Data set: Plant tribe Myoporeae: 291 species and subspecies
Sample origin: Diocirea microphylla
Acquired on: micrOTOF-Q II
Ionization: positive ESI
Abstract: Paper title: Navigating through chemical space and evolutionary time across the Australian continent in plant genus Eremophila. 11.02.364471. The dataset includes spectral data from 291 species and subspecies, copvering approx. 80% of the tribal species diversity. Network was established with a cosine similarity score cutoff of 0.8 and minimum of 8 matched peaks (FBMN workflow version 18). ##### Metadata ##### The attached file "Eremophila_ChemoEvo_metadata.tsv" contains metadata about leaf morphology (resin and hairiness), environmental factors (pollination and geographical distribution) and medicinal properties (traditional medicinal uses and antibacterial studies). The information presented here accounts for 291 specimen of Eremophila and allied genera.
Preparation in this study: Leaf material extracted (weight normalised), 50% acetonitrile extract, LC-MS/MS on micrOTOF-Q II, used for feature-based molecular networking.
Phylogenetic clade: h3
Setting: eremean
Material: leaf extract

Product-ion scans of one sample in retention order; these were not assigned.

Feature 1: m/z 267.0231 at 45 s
mz_array <- c(98.9749, 161.0135, 158.9937, 221.0377, 104.1065, 124.9905, 116.9839, 142.9997, 131.0009, 149.0146)
intensity_array <- c(999, 172, 169, 127, 122, 115, 107, 106, 93, 80)

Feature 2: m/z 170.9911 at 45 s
mz_array <- c(84.9597, 98.9760, 88.9527, 124.9911, 98.0103, 98.1106, 114.9545, 110.0064, 116.9834, 128.0444)
intensity_array <- c(999, 606, 222, 144, 92, 72, 71, 68, 64, 62)

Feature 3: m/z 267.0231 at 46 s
mz_array <- c(98.9757, 221.0346, 158.9958, 161.0114, 116.9867, 124.9920, 131.0020, 239.0438, 155.0006, 179.0242)
intensity_array <- c(999, 221, 217, 201, 171, 127, 90, 80, 67, 65)

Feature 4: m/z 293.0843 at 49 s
mz_array <- c(202.0607, 156.0370, 171.0412, 193.0551, 111.0195, 129.0299, 147.0315, 141.0303, 184.0507, 120.0249)
intensity_array <- c(999, 202, 148, 145, 83, 78, 73, 70, 65, 63)

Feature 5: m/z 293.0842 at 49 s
mz_array <- c(202.0604, 156.0369, 171.0415, 193.0551, 120.0261, 147.0311, 162.0354, 129.0292, 141.0309, 184.0485)
intensity_array <- c(999, 235, 223, 179, 130, 126, 100, 99, 93, 78)

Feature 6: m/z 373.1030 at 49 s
mz_array <- c(201.0510, 192.0480, 282.0771, 281.0542, 202.0592, 194.0681, 283.0920, 127.0351, 221.0324, 85.0297)
intensity_array <- c(999, 606, 414, 295, 245, 157, 115, 101, 98, 84)

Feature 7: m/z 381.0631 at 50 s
mz_array <- c(202.0603, 201.0462, 293.1053, 85.0263, 379.1183, 289.0905, 171.0376, 234.9996, 192.0768, 282.0739)
intensity_array <- c(999, 224, 108, 72, 68, 63, 59, 58, 57, 54)

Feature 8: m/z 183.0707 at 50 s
mz_array <- c(69.0328, 83.0482, 85.0286, 81.0326, 99.0447, 91.0539, 111.0469, 61.0315, 73.0282, 117.0530)
intensity_array <- c(999, 389, 384, 158, 102, 98, 95, 61, 56, 55)

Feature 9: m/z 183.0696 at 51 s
mz_array <- c(69.0329, 85.0280, 83.0484, 91.0529, 111.0454, 81.0374, 95.0477, 73.0259, 104.1063, 119.0497)
intensity_array <- c(999, 273, 179, 96, 66, 64, 59, 58, 55, 55)

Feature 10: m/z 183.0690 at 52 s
mz_array <- c(69.0335, 85.0285, 83.0498, 77.0359, 91.0536, 81.0325, 99.0442, 79.0541, 87.0470, 139.0404)
intensity_array <- c(999, 401, 233, 203, 189, 158, 154, 149, 118, 114)

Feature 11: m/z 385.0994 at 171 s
mz_array <- c(137.0613, 109.0293, 127.0397, 85.0290, 138.0644, 99.0476, 149.0992, 188.1474, 135.1152, 95.0805)
intensity_array <- c(999, 159, 123, 121, 118, 97, 76, 69, 68, 55)

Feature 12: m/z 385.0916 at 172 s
mz_array <- c(137.0601, 97.0272, 85.0281, 109.0344, 127.0438, 159.0332, 138.0653, 147.0672, 207.1364, 86.0320)
intensity_array <- c(999, 135, 131, 63, 61, 48, 47, 41, 40, 37)

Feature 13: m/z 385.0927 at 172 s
mz_array <- c(137.0595, 138.0656, 109.0282, 127.0397, 85.0276, 159.0278, 97.0290, 105.0187, 87.0120, 145.0581)
intensity_array <- c(999, 162, 104, 98, 75, 59, 58, 38, 35, 35)

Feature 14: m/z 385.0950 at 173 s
mz_array <- c(137.0593, 85.0279, 127.0378, 138.0653, 159.0316, 109.0264, 145.0509, 207.1501, 81.0340, 99.0404)
intensity_array <- c(999, 149, 148, 75, 61, 47, 34, 33, 28, 28)

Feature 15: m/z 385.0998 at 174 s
mz_array <- c(137.0598, 85.0276, 127.0386, 138.0622, 145.0477, 159.0229, 81.0344, 109.0284, 69.0342, 231.0565)
intensity_array <- c(999, 137, 101, 94, 54, 52, 51, 50, 34, 34)

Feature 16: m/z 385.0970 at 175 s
mz_array <- c(137.0606, 127.0395, 138.0650, 85.0284, 109.0288, 99.0449, 159.0267, 97.0321, 145.0591, 231.0602)
intensity_array <- c(999, 133, 129, 97, 46, 30, 30, 28, 22, 22)

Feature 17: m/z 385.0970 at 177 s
mz_array <- c(137.0604, 127.0389, 138.0653, 85.0277, 109.0283, 159.0286, 87.0086, 105.0185, 97.0320, 145.0486)
intensity_array <- c(999, 110, 103, 99, 66, 55, 35, 33, 32, 27)

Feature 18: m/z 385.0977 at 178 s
mz_array <- c(137.0601, 127.0376, 138.0626, 85.0286, 109.0286, 145.0485, 97.0308, 159.0281, 105.0174, 81.0354)
intensity_array <- c(999, 120, 104, 76, 58, 57, 55, 50, 49, 37)

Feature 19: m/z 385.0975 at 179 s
mz_array <- c(137.0600, 138.0639, 127.0390, 85.0285, 159.0298, 109.0279, 105.0168, 87.0077, 145.0507, 97.0295)
intensity_array <- c(999, 129, 123, 83, 64, 62, 35, 34, 34, 30)

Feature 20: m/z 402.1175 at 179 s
mz_array <- c(137.0600, 138.0629, 85.0280, 121.0678, 145.0552, 127.0399, 109.0322, 159.0323, 105.0178, 69.0346)
intensity_array <- c(999, 154, 135, 98, 81, 76, 54, 54, 52, 45)

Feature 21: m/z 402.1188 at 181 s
mz_array <- c(137.0603, 85.0271, 127.0378, 109.0284, 138.0647, 121.0608, 231.0446, 145.0463, 147.0320, 105.0183)
intensity_array <- c(999, 166, 140, 122, 70, 60, 52, 45, 41, 40)

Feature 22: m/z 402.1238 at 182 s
mz_array <- c(137.0598, 127.0385, 138.0627, 145.0488, 85.0294, 121.0644, 109.0280, 231.0454, 105.0199, 97.0300)
intensity_array <- c(999, 125, 113, 82, 71, 60, 53, 47, 42, 40)

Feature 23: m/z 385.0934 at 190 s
mz_array <- c(137.0600, 127.0388, 85.0278, 138.0631, 109.0271, 105.0179, 159.0276, 145.0481, 87.0069, 97.0284)
intensity_array <- c(999, 104, 103, 89, 48, 44, 43, 39, 36, 29)

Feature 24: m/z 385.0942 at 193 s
mz_array <- c(137.0598, 85.0279, 127.0387, 138.0624, 159.0280, 109.0278, 105.0175, 145.0497, 69.0337, 97.0278)
intensity_array <- c(999, 105, 101, 91, 68, 63, 48, 42, 33, 32)

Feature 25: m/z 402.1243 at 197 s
mz_array <- c(137.0592, 138.0636, 127.0415, 85.0292, 109.0294, 145.0476, 105.0183, 159.0278, 87.0099, 97.0289)
intensity_array <- c(999, 139, 107, 102, 57, 57, 56, 49, 32, 32)

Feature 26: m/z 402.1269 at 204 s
mz_array <- c(137.0600, 127.0385, 138.0637, 109.0284, 85.0293, 145.0504, 159.0273, 105.0179, 97.0295, 231.0477)
intensity_array <- c(999, 121, 105, 82, 71, 54, 40, 39, 38, 37)

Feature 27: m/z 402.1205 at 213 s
mz_array <- c(137.0603, 138.0629, 127.0389, 85.0294, 109.0293, 145.0499, 105.0179, 159.0309, 231.0478, 97.0291)
intensity_array <- c(999, 110, 108, 74, 62, 59, 47, 44, 40, 29)

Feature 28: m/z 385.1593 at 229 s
mz_array <- c(137.0606, 138.0634, 127.0399, 85.0287, 109.0297, 145.0500, 159.0296, 105.0192, 97.0290, 99.0431)
intensity_array <- c(999, 101, 101, 77, 45, 40, 39, 32, 23, 22)

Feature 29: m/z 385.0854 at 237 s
mz_array <- c(137.0600, 127.0385, 85.0283, 138.0622, 109.0283, 159.0272, 105.0197, 99.0452, 145.0479, 87.0086)
intensity_array <- c(999, 110, 108, 94, 53, 45, 38, 32, 28, 28)

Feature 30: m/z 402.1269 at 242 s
mz_array <- c(137.0595, 127.0385, 145.0483, 85.0290, 138.0627, 109.0274, 159.0303, 105.0183, 99.0466, 87.0087)
intensity_array <- c(999, 150, 100, 87, 71, 60, 55, 46, 43, 29)

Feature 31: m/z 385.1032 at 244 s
mz_array <- c(137.0596, 127.0389, 138.0632, 85.0288, 109.0280, 145.0494, 159.0305, 81.0322, 97.0302, 87.0077)
intensity_array <- c(999, 110, 103, 73, 57, 48, 46, 36, 30, 26)

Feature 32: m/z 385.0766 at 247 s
mz_array <- c(137.0602, 127.0395, 138.0639, 85.0292, 109.0279, 159.0276, 97.0270, 105.0187, 145.0479, 87.0060)
intensity_array <- c(999, 108, 104, 87, 65, 58, 38, 32, 29, 25)

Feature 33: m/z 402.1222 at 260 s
mz_array <- c(137.0598, 127.0389, 85.0294, 138.0629, 159.0284, 145.0507, 105.0180, 97.0335, 109.0300, 231.0477)
intensity_array <- c(999, 159, 104, 97, 80, 69, 67, 45, 43, 33)

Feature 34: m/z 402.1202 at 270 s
mz_array <- c(137.0598, 127.0376, 85.0289, 138.0635, 159.0264, 145.0506, 109.0297, 97.0283, 105.0223, 69.0331)
intensity_array <- c(999, 117, 109, 66, 62, 59, 50, 34, 33, 29)

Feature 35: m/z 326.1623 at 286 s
mz_array <- c(163.0402, 85.0287, 145.0486, 127.0400, 97.0278, 164.0405, 99.0469, 181.0499, 69.0322, 83.0835)
intensity_array <- c(999, 513, 261, 213, 143, 130, 125, 117, 108, 86)

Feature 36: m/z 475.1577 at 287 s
mz_array <- c(177.0546, 163.0388, 178.0594, 339.1004, 181.0523, 325.0661, 392.9354, 267.1108, 147.0473, 279.1678)
intensity_array <- c(999, 390, 143, 110, 98, 93, 90, 77, 74, 64)

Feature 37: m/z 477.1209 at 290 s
mz_array <- c(163.0386, 177.0510, 178.0603, 325.0940, 181.0504, 164.0487, 339.1049, 321.0777)
intensity_array <- c(999, 208, 125, 109, 97, 59, 55, 39)

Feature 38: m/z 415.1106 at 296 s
mz_array <- c(167.0702, 168.0776, 127.0403, 159.0305, 85.0264, 125.0682, 97.0281, 109.0295, 149.0924, 173.1266)
intensity_array <- c(999, 201, 119, 109, 95, 90, 63, 62, 51, 51)

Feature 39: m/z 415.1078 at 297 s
mz_array <- c(167.0711, 168.0745, 127.0394, 159.0293, 97.0279, 85.0281, 69.0333, 357.0651, 337.0619, 171.0975)
intensity_array <- c(999, 180, 133, 85, 70, 65, 35, 31, 30, 28)

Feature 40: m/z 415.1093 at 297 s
mz_array <- c(167.0700, 127.0389, 168.0749, 109.0270, 105.0161, 97.0286, 159.0299, 85.0266, 99.0395)
intensity_array <- c(999, 115, 100, 42, 35, 30, 29, 27, 25)

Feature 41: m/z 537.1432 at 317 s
mz_array <- c(163.0406, 325.0956, 177.0525, 307.0745, 181.0499, 164.0423, 178.0590, 308.0905, 195.0712, 179.0327)
intensity_array <- c(999, 185, 173, 98, 96, 87, 57, 47, 30, 28)

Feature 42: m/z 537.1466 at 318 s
mz_array <- c(163.0382, 177.0524, 164.0414, 325.0971, 307.0759, 181.0528, 308.0839, 195.0621, 339.0853, 178.0677)
intensity_array <- c(999, 182, 146, 123, 78, 59, 39, 37, 37, 30)

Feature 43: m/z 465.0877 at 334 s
mz_array <- c(303.0490, 304.0526, 85.0279, 287.0529, 121.1022, 91.0378, 305.0624, 165.1278, 251.2010, 141.0615)
intensity_array <- c(999, 245, 111, 52, 46, 45, 43, 42, 42, 38)

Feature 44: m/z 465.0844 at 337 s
mz_array <- c(303.0509, 304.0511, 85.0284, 97.0272, 91.0387, 127.0386, 69.0324, 305.0586, 145.0533, 287.0654)
intensity_array <- c(999, 218, 128, 84, 64, 55, 45, 30, 30, 25)

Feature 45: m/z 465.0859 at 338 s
mz_array <- c(303.0485, 304.0506, 85.0280, 145.0550, 305.0530, 127.0441, 146.0533, 303.1801, 159.0319, 97.0289)
intensity_array <- c(999, 187, 104, 41, 30, 24, 23, 22, 21, 20)

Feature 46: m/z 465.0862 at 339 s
mz_array <- c(303.0499, 304.0552, 85.0275, 127.0371, 97.0303, 145.0495, 81.0307, 305.0685, 73.0324, 287.0576)
intensity_array <- c(999, 155, 102, 38, 26, 26, 25, 22, 21, 20)

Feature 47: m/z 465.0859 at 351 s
mz_array <- c(303.0497, 304.0528, 85.0291, 127.0402, 145.0527, 97.0277)
intensity_array <- c(999, 172, 104, 44, 30, 26)

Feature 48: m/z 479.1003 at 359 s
mz_array <- c(163.0395, 317.0655, 325.0922, 164.0425, 318.0725, 181.0506, 326.0924, 319.0733, 145.0322)
intensity_array <- c(999, 297, 221, 78, 45, 41, 36, 20, 20)

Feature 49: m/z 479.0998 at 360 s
mz_array <- c(163.0396, 317.0655, 325.0897, 164.0427, 318.0668, 181.0471, 326.0933, 97.0267, 307.0851, 319.0656)
intensity_array <- c(999, 264, 209, 106, 60, 38, 29, 22, 22, 21)

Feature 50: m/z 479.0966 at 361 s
mz_array <- c(163.0395, 317.0650, 325.0866, 164.0430, 318.0676, 326.0900, 181.0521, 307.0746, 326.1596, 145.0238)
intensity_array <- c(999, 490, 213, 141, 67, 56, 40, 37, 26, 21)

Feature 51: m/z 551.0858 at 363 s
mz_array <- c(303.0489, 177.0554, 304.0503, 127.0395, 178.0606, 159.0287, 105.0184, 303.1606)
intensity_array <- c(999, 190, 156, 46, 32, 26, 24, 22)

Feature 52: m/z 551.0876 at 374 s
mz_array <- c(303.0500, 177.0549, 304.0546, 127.0382, 109.0285, 339.1117, 178.0573, 85.0280, 145.0512, 159.0271)
intensity_array <- c(999, 847, 168, 164, 115, 99, 98, 94, 79, 72)

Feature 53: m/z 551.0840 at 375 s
mz_array <- c(303.0494, 177.0541, 127.0388, 304.0555, 85.0276, 178.0602, 145.0483, 159.0289, 105.0191, 339.1056)
intensity_array <- c(999, 466, 162, 138, 107, 79, 78, 59, 57, 56)

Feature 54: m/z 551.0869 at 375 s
mz_array <- c(303.0501, 177.0556, 127.0401, 304.0528, 85.0282, 159.0274, 109.0298, 145.0512, 105.0166, 231.0613)
intensity_array <- c(999, 249, 185, 153, 101, 67, 60, 55, 54, 38)

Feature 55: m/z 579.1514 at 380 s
mz_array <- c(271.0600, 433.1095, 333.0594, 272.0624, 434.1192, 85.0264, 272.0967, 239.1449, 273.0593, 423.1074)
intensity_array <- c(999, 499, 177, 139, 132, 78, 71, 64, 52, 48)

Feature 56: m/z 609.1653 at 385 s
mz_array <- c(301.0691, 463.1259, 464.1302, 163.0419, 147.0431, 302.0707, 325.0830, 309.0947, 129.0511, 247.0926)
intensity_array <- c(999, 599, 255, 230, 157, 145, 128, 124, 92, 70)

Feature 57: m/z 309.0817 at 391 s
mz_array <- c(147.0454, 97.0278, 148.0463, 119.0489, 165.0403, 275.1070, 91.0570, 254.8684, 163.0509, 99.0453)
intensity_array <- c(999, 123, 103, 98, 57, 56, 55, 54, 53, 51)

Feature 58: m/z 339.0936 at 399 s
mz_array <- c(177.0543, 145.0280, 178.0588, 97.0304, 85.0275, 195.0736, 100.0471, 169.1134, 190.1365, 181.0542)
intensity_array <- c(999, 339, 235, 64, 57, 49, 45, 42, 41, 40)

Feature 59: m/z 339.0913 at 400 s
mz_array <- c(177.0543, 145.0272, 178.0555, 81.0321, 97.0272, 97.1035, 197.1350, 117.0301, 149.0596, 117.0683)
intensity_array <- c(999, 298, 135, 69, 55, 49, 41, 40, 39, 38)

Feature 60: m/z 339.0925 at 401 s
mz_array <- c(177.0547, 145.0279, 178.0591, 146.0321, 85.0267, 97.0254, 145.1004, 195.0777, 165.0938, 119.0858)
intensity_array <- c(999, 292, 110, 84, 77, 49, 47, 45, 41, 40)

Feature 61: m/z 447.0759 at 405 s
mz_array <- c(271.0598, 272.0607, 177.0513, 149.0972, 352.0277, 139.0807)
intensity_array <- c(999, 242, 106, 65, 58, 44)

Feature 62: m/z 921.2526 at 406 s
mz_array <- c(163.0394, 325.0941, 181.0490, 164.0430, 326.0955, 487.1177, 307.0795, 649.1957, 137.0604, 488.1667)
intensity_array <- c(999, 440, 124, 114, 89, 81, 71, 53, 49, 43)

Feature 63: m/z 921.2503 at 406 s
mz_array <- c(163.0394, 325.0922, 487.1378, 181.0527, 164.0459, 326.0980, 137.0620, 307.0858, 377.0939, 461.1437)
intensity_array <- c(999, 560, 123, 111, 87, 78, 54, 45, 42, 42)

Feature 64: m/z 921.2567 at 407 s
mz_array <- c(163.0395, 325.0929, 181.0510, 326.0996, 164.0442, 487.1212, 307.0803, 461.1455, 343.0904, 488.1383)
intensity_array <- c(999, 545, 126, 105, 100, 84, 53, 49, 44, 44)

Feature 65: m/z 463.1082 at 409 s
mz_array <- c(163.0396, 301.0702, 164.0432, 325.0913, 302.0710, 181.0496, 307.0818, 145.0265, 303.0718, 308.0859)
intensity_array <- c(999, 388, 179, 81, 67, 61, 58, 26, 23, 22)

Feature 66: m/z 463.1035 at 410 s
mz_array <- c(163.0395, 301.0708, 164.0419, 302.0741, 307.0749, 181.0521, 325.0928, 308.0907, 85.0315, 326.0927)
intensity_array <- c(999, 686, 197, 131, 77, 65, 55, 38, 30, 29)

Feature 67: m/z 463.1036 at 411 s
mz_array <- c(163.0397, 301.0732, 164.0425, 302.0746, 307.0802, 325.0978, 181.0457, 165.0470, 137.0608, 348.2829)
intensity_array <- c(999, 507, 228, 98, 74, 66, 40, 38, 31, 26)

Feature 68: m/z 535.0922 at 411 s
mz_array <- c(287.0543, 288.0555, 145.0482, 235.1645, 127.0413, 287.1653, 177.0651, 85.0269, 159.0297, 69.0447)
intensity_array <- c(999, 180, 130, 110, 104, 91, 83, 77, 75, 66)

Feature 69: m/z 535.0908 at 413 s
mz_array <- c(287.0548, 288.0604, 127.0419, 235.1756, 85.0309, 177.0634, 145.0502, 231.0560, 109.0301, 147.0178)
intensity_array <- c(999, 272, 204, 136, 124, 81, 72, 71, 69, 64)

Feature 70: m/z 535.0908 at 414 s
mz_array <- c(287.0550, 288.0601, 127.0376, 85.0278, 177.0539, 105.0157, 235.1737, 109.0339, 339.0989, 215.1561)
intensity_array <- c(999, 227, 225, 137, 117, 104, 90, 66, 56, 51)

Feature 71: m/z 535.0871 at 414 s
mz_array <- c(287.0536, 127.0389, 85.0264, 235.1729, 288.0600, 109.0341, 99.0465, 159.0267, 81.0354, 289.0621)
intensity_array <- c(999, 280, 149, 142, 142, 101, 90, 69, 67, 65)

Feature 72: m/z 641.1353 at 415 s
mz_array <- c(303.0536, 177.0551, 304.0559, 178.0555, 163.0460, 303.1619, 317.0715, 308.1620, 325.1244, 196.0433)
intensity_array <- c(999, 373, 150, 136, 72, 47, 44, 39, 38, 36)

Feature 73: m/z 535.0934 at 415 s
mz_array <- c(287.0554, 288.0531, 105.0197, 145.0510, 235.1658, 87.0072, 85.0268, 159.0287, 81.0337, 99.0445)
intensity_array <- c(999, 203, 153, 147, 142, 121, 108, 84, 72, 65)

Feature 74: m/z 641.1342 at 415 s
mz_array <- c(303.0520, 177.0549, 304.0529, 325.0953, 339.1136, 641.1409, 317.0605, 305.0546, 413.1943, 318.0844)
intensity_array <- c(999, 207, 171, 56, 42, 38, 33, 31, 30, 29)

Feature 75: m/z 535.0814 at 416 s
mz_array <- c(287.0556, 127.0403, 288.0558, 235.1738, 105.0198, 177.0504, 69.0334, 85.0316, 109.0303, 353.1122)
intensity_array <- c(999, 209, 187, 121, 92, 91, 83, 75, 65, 59)

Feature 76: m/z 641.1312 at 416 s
mz_array <- c(303.0511, 177.0523, 304.0515, 178.0579, 339.1088, 318.0599, 325.0901, 305.0565, 317.0569, 73.0378)
intensity_array <- c(999, 299, 206, 49, 33, 32, 32, 27, 27, 24)

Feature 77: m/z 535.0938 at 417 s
mz_array <- c(287.0550, 288.0550, 127.0420, 235.1681, 85.0303, 159.0301, 109.0323, 177.0554, 81.0336, 105.0225)
intensity_array <- c(999, 228, 127, 122, 118, 118, 82, 81, 74, 70)

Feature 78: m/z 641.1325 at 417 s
mz_array <- c(303.0510, 177.0573, 304.0530, 339.1118, 317.0716, 163.0470, 321.1134, 641.1366, 178.0551, 429.2614)
intensity_array <- c(999, 225, 168, 39, 35, 29, 28, 22, 22, 20)

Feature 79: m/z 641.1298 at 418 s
mz_array <- c(303.0508, 177.0581, 304.0517, 339.1107, 321.0919, 163.0397, 317.0695, 178.0618, 304.1820)
intensity_array <- c(999, 222, 139, 37, 33, 31, 26, 21, 21)

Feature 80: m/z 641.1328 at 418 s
mz_array <- c(303.0484, 177.0558, 304.0564, 163.0418, 178.0501, 339.1030)
intensity_array <- c(999, 210, 172, 31, 30, 27)

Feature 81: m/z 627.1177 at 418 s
mz_array <- c(163.0397, 303.0555, 303.1136, 164.0398, 307.0747, 325.0944, 207.0610, 289.0851, 175.1205, 308.0905)
intensity_array <- c(999, 194, 117, 111, 104, 86, 81, 61, 52, 50)

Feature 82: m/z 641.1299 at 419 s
mz_array <- c(303.0490, 177.0565, 304.0527, 317.0641, 178.0590, 305.0518, 339.1042)
intensity_array <- c(999, 247, 217, 35, 34, 28, 22)

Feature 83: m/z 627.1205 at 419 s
mz_array <- c(163.0392, 303.0468, 325.0854, 164.0451, 304.0479, 319.0317, 271.1712, 307.1977, 127.0334, 308.0926)
intensity_array <- c(999, 160, 119, 83, 59, 54, 52, 49, 41, 41)

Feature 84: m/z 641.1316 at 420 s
mz_array <- c(303.0506, 304.0563, 177.0550, 178.0620, 339.1004, 305.0605, 163.0407)
intensity_array <- c(999, 218, 218, 47, 27, 25, 23)

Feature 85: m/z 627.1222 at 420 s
mz_array <- c(163.0397, 164.0405, 307.0842, 303.0511, 303.1013, 325.0934, 233.1899, 325.2666, 304.0742, 147.0838)
intensity_array <- c(999, 155, 117, 110, 97, 67, 50, 50, 44, 39)

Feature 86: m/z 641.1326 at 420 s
mz_array <- c(303.0504, 177.0546, 304.0539, 305.0547, 339.1058, 317.0743)
intensity_array <- c(999, 219, 132, 29, 28, 22)

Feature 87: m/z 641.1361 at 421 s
mz_array <- c(303.0493, 177.0550, 304.0535, 317.0656, 305.0498, 339.1058, 178.0608)
intensity_array <- c(999, 217, 163, 42, 31, 30, 26)

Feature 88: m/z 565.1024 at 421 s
mz_array <- c(317.0647, 318.0706, 145.0509, 127.0391, 159.0301, 85.0313, 163.0426, 177.0479, 231.0473, 109.0316)
intensity_array <- c(999, 170, 121, 110, 106, 96, 86, 65, 65, 63)

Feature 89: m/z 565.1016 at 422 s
mz_array <- c(317.0651, 127.0398, 318.0713, 159.0290, 145.0511, 85.0293, 109.0306, 97.0286, 81.0314, 128.0464)
intensity_array <- c(999, 206, 168, 90, 71, 69, 47, 42, 39, 36)

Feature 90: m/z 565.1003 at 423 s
mz_array <- c(317.0651, 318.0686, 127.0397, 85.0287, 145.0510, 159.0306, 105.0173, 109.0303, 231.0506, 319.0736)
intensity_array <- c(999, 169, 154, 61, 60, 59, 51, 48, 39, 35)

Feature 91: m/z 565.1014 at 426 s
mz_array <- c(317.0656, 318.0689, 127.0389, 145.0503, 85.0286, 159.0298, 109.0298, 105.0199, 87.0085, 231.0573)
intensity_array <- c(999, 207, 145, 94, 89, 82, 74, 33, 28, 26)

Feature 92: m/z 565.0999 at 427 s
mz_array <- c(317.0663, 318.0707, 127.0385, 159.0279, 145.0502, 109.0301, 85.0282, 105.0185, 231.0479, 69.0333)
intensity_array <- c(999, 196, 187, 79, 75, 72, 66, 49, 36, 29)

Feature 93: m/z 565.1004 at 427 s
mz_array <- c(317.0653, 318.0685, 127.0400, 159.0285, 85.0283, 109.0294, 145.0473, 231.0480, 105.0180, 69.0339)
intensity_array <- c(999, 195, 140, 78, 72, 61, 59, 46, 28, 27)

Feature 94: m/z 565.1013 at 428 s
mz_array <- c(317.0661, 318.0712, 127.0398, 85.0285, 145.0493, 109.0279, 159.0300, 231.0512, 97.0286, 105.0185)
intensity_array <- c(999, 203, 136, 105, 87, 63, 60, 42, 41, 39)

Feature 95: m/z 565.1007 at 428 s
mz_array <- c(317.0661, 318.0710, 127.0400, 159.0283, 85.0290, 145.0495, 109.0292, 231.0473, 105.0189, 99.0416)
intensity_array <- c(999, 184, 142, 79, 72, 69, 54, 34, 33, 28)

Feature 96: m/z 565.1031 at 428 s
mz_array <- c(317.0671, 318.0685, 127.0394, 109.0281, 85.0283, 159.0289, 145.0500, 231.0479, 105.0214, 97.0293)
intensity_array <- c(999, 191, 172, 76, 76, 64, 56, 44, 29, 23)

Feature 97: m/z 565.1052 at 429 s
mz_array <- c(317.0661, 318.0692, 127.0397, 145.0513, 85.0297, 159.0318, 231.0490, 109.0288, 105.0194, 97.0276)
intensity_array <- c(999, 185, 142, 79, 72, 68, 62, 60, 53, 35)

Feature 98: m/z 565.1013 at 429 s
mz_array <- c(317.0658, 318.0708, 127.0398, 159.0285, 85.0280, 109.0302, 145.0488, 105.0171, 231.0482, 147.0296)
intensity_array <- c(999, 136, 125, 76, 74, 56, 56, 51, 35, 22)

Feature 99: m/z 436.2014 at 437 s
mz_array <- c(153.1277, 93.0694, 135.1156, 81.0717, 105.0206, 71.0495, 109.0291, 107.0866, 137.0972, 305.1118)
intensity_array <- c(999, 164, 164, 111, 85, 77, 66, 64, 58, 56)

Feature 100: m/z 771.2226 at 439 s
mz_array <- c(163.0383, 325.0918, 285.1140, 164.0380, 181.0493, 326.1091, 149.0553, 307.0711, 286.1154, 269.1967)
intensity_array <- c(999, 178, 142, 105, 96, 77, 76, 57, 52, 47)

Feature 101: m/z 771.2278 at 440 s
mz_array <- c(163.0381, 325.0921, 164.0406, 285.1111, 181.0479, 447.1689, 636.1461, 149.0596, 431.1905, 308.0934)
intensity_array <- c(999, 227, 187, 157, 141, 72, 59, 52, 49, 45)

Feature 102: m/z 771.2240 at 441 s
mz_array <- c(163.0389, 325.0914, 285.1107, 326.0923, 164.0456, 307.0750, 149.0611, 181.0457, 131.0495, 447.1653)
intensity_array <- c(999, 433, 205, 131, 125, 88, 64, 64, 42, 38)

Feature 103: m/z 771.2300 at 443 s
mz_array <- c(163.0394, 325.0877, 285.1089, 181.0522, 149.0579, 447.1624, 326.0876, 307.0788, 164.0478, 131.0530)
intensity_array <- c(999, 309, 149, 96, 83, 68, 67, 57, 50, 42)

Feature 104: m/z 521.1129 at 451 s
mz_array <- c(317.0658, 127.0395, 187.0637, 318.0696, 97.0304, 271.0725, 109.0270, 319.0775, 163.0406, 249.0812)
intensity_array <- c(999, 198, 187, 150, 94, 85, 79, 67, 53, 51)

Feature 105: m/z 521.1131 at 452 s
mz_array <- c(317.0664, 187.0595, 318.0674, 127.0372, 163.0389, 109.0302, 177.0609, 85.0299, 175.0839, 272.0574)
intensity_array <- c(999, 241, 193, 160, 152, 123, 111, 95, 50, 49)

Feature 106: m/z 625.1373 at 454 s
mz_array <- c(287.0558, 177.0550, 288.0589, 325.1013, 175.0540, 163.0376, 311.1762, 164.0378, 339.1120, 178.0606)
intensity_array <- c(999, 292, 145, 140, 78, 72, 68, 66, 60, 58)

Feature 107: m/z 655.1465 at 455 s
mz_array <- c(317.0647, 318.0694, 177.0508, 163.0409, 655.1461)
intensity_array <- c(999, 287, 127, 41, 38)

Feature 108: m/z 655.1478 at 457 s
mz_array <- c(317.0668, 318.0671, 177.0545, 165.0816, 339.1148, 317.1668, 181.0534, 145.0249)
intensity_array <- c(999, 284, 224, 64, 59, 58, 51, 46)

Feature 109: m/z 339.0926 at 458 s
mz_array <- c(177.0578, 145.0323, 85.0304, 117.0340, 99.0494, 178.0594, 123.1140, 118.0357, 161.1266, 151.0948)
intensity_array <- c(999, 245, 104, 98, 79, 78, 76, 73, 70, 63)

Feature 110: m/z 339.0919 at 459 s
mz_array <- c(177.0554, 145.0276, 178.0606, 97.0311, 195.0639, 146.0467, 149.0652, 179.0537, 117.0342, 81.0301)
intensity_array <- c(999, 253, 124, 47, 35, 33, 33, 29, 28, 24)

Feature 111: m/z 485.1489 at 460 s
mz_array <- c(177.0553, 85.0278, 339.1106, 71.0485, 129.0537, 178.0588, 163.0398, 147.0613, 127.0438, 340.1068)
intensity_array <- c(999, 333, 232, 231, 209, 157, 106, 99, 63, 61)

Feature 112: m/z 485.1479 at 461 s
mz_array <- c(177.0550, 85.0290, 129.0564, 71.0512, 178.0571, 339.1206, 127.0399, 163.0398, 179.0698, 323.1080)
intensity_array <- c(999, 283, 212, 192, 101, 92, 61, 55, 50, 48)

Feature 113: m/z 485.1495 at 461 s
mz_array <- c(177.0551, 85.0290, 71.0503, 339.1083, 129.0574, 178.0590, 86.0339, 163.0379, 145.0277, 233.0823)
intensity_array <- c(999, 366, 257, 144, 129, 91, 68, 63, 47, 47)

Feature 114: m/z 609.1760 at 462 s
mz_array <- c(163.0405, 325.0914, 147.0434, 164.0421, 149.0586, 307.0792, 181.0488, 285.1094, 148.0341, 187.1561)
intensity_array <- c(999, 211, 197, 192, 177, 101, 53, 43, 36, 34)

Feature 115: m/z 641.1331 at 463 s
mz_array <- c(177.0551, 303.0481, 339.1071, 321.0929, 178.0572, 321.1504, 147.0442, 145.0390, 340.0941, 339.1702)
intensity_array <- c(999, 142, 119, 115, 102, 36, 32, 32, 30, 30)

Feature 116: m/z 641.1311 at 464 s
mz_array <- c(177.0550, 339.1043, 303.0512, 178.0588, 321.0998, 145.0270, 304.0478, 195.0622, 340.1084)
intensity_array <- c(999, 132, 117, 102, 82, 32, 29, 24, 21)

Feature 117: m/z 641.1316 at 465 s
mz_array <- c(177.0550, 303.0508, 178.0579, 339.1110, 321.0996, 145.0309)
intensity_array <- c(999, 160, 125, 100, 68, 36)

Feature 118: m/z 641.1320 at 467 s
mz_array <- c(177.0549, 178.0602, 303.0507, 339.1106, 321.1051, 145.0292, 340.1043)
intensity_array <- c(999, 113, 108, 96, 62, 44, 25)
